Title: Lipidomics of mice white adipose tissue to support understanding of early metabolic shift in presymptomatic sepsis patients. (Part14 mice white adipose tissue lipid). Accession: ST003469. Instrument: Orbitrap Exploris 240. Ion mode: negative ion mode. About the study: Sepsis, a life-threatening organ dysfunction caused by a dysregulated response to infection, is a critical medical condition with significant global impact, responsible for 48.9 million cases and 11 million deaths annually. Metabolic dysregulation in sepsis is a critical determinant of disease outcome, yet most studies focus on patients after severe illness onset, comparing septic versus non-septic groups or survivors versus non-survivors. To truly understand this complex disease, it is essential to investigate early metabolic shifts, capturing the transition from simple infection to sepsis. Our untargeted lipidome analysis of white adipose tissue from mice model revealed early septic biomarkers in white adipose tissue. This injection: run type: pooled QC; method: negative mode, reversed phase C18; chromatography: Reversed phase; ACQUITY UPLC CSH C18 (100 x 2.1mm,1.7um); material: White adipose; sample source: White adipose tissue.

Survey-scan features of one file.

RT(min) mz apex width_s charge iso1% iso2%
12.88 1092.058 5.5e6 10 1 75 58
12.88 1081.182 5.4e6 16 1 75 57
12.89 1100.089 5.5e6 12 1 91 -
12.90 1080.188 4.8e6 16 - - -
13.11 878.143 7.8e6 7 1 50 22
13.17 593.122 9.1e6 4 1 54 36
13.20 1099.272 6.0e8 4 1 104 103
13.20 239.060 2.3e8 4 - - -
13.20 223.028 1.8e8 4 - - -
13.20 313.078 8.2e7 4 1 21 14
13.20 224.027 2.4e7 4 1 11 6
13.20 241.056 2.2e7 4 - - -
13.20 225.025 1.9e7 4 - - -
13.20 1116.268 9.7e6 3 1 110 103
13.21 1091.241 3.7e7 4 1 79 60
13.21 387.097 3.0e7 4 1 30 19
13.21 1115.211 3.0e7 4 1 82 81
13.21 1089.243 2.9e7 4 1 101 -
13.21 240.059 2.9e7 4 1 9 8
13.21 202.079 1.7e7 5 1 11 -
13.21 297.047 1.4e7 4 1 18 15
13.21 203.087 6.6e6 4 - - -
13.21 1168.258 5.7e6 4 1 91 92
13.21 1167.258 4.6e6 5 - - -
13.21 937.111 3.9e6 6 1 57 36
13.22 1025.161 8.2e7 8 1 94 95
13.22 1071.167 3.7e7 6 1 97 100
13.22 953.120 4.2e6 6 1 66 74
13.22 935.110 4.2e6 6 - - -
13.22 936.112 4.0e6 6 - - -
13.24 965.195 1.5e8 4 1 92 86
13.24 875.145 5.7e7 4 1 82 74
13.24 803.105 9.8e6 8 - - -
13.24 804.106 8.4e6 7 1 81 36
13.25 1085.219 8.4e6 4 1 106 99
13.26 744.554 1.2e7 5 1 44 15
13.27 1222.185 4.1e6 6 1 103 81
13.28 1011.200 3.4e7 4 1 90 83
13.28 1085.129 1.6e7 4 1 103 101
13.28 893.155 1.0e7 8 1 84 73
13.30 1161.218 9.9e6 4 1 108 109
13.43 1025.162 1.3e8 6 1 102 98
13.43 935.112 5.4e6 6 1 93 87
13.43 1139.154 3.9e6 6 1 107 95
13.45 951.234 2.5e7 3 1 86 79
13.46 995.260 5.5e6 3 1 87 81
13.47 1011.200 6.1e7 4 1 93 86
13.47 1079.188 6.9e6 6 - - -
13.47 1081.186 6.6e6 6 - - -
13.51 1003.170 9.8e6 6 1 69 49
13.51 1001.171 8.3e6 6 1 96 -
13.51 1080.188 7.0e6 6 - - -
13.51 1082.183 4.1e6 6 1 66 37
13.52 970.190 2.4e7 4 1 40 14
13.52 1102.087 3.9e6 5 1 73 57
13.56 951.234 1.7e8 4 1 91 81
13.56 815.178 1.7e7 4 1 73 63
13.56 905.228 1.3e7 4 1 82 72
13.56 743.139 8.1e6 4 1 70 60
13.56 941.205 8.0e6 3 1 82 102
13.56 593.122 7.2e6 4 1 62 40
13.56 1019.221 6.3e6 3 1 95 82
13.59 965.195 2.1e8 4 1 91 90
13.59 875.145 8.5e7 4 1 86 75
13.59 803.105 1.8e7 4 1 75 64
13.59 893.155 1.3e7 4 1 86 81
13.59 728.560 3.8e6 4 1 54 -
13.60 1011.200 6.2e7 4 1 95 88
13.60 1071.165 4.4e6 4 1 65 72
13.62 1173.291 5.4e8 3 1 109 -
13.62 223.028 2.0e8 3 - - -
13.62 239.060 1.9e8 3 - - -
13.62 313.078 9.9e7 3 1 24 13
13.62 1165.262 2.9e7 3 1 76 58
13.62 224.027 2.6e7 3 1 7 5
13.62 240.059 2.3e7 3 1 8 8
13.62 1163.264 2.2e7 3 1 101 -
13.62 241.056 2.2e7 3 - - -
13.62 225.025 2.0e7 3 - - -
13.62 297.047 2.0e7 3 - - -
13.62 202.079 1.3e7 5 1 10 -
13.62 1190.282 1.3e7 3 1 107 109
13.62 387.097 1.2e7 3 - - -
13.62 1241.276 5.6e6 3 1 100 101
13.62 388.097 5.3e6 3 - - -
13.62 203.087 5.0e6 5 - - -
13.62 298.047 4.5e6 3 - - -
13.64 857.675 1.5e7 5 1 55 19
13.64 1085.128 9.4e6 10 - - -
13.65 1177.178 2.5e7 10 1 69 40
13.65 1086.129 1.1e7 7 1 103 71
13.66 1176.181 2.1e7 14 - - -
13.66 743.139 1.9e7 3 1 68 51
13.66 1175.181 1.6e7 16 - - -
13.67 1115.212 7.4e7 8 1 108 107
13.67 1025.162 4.5e7 8 1 98 97
13.67 815.178 2.7e7 3 1 80 64
13.67 831.659 9.9e6 5 1 47 14
13.67 1097.201 5.3e6 8 1 98 106
13.68 1229.205 4.7e6 5 1 102 -
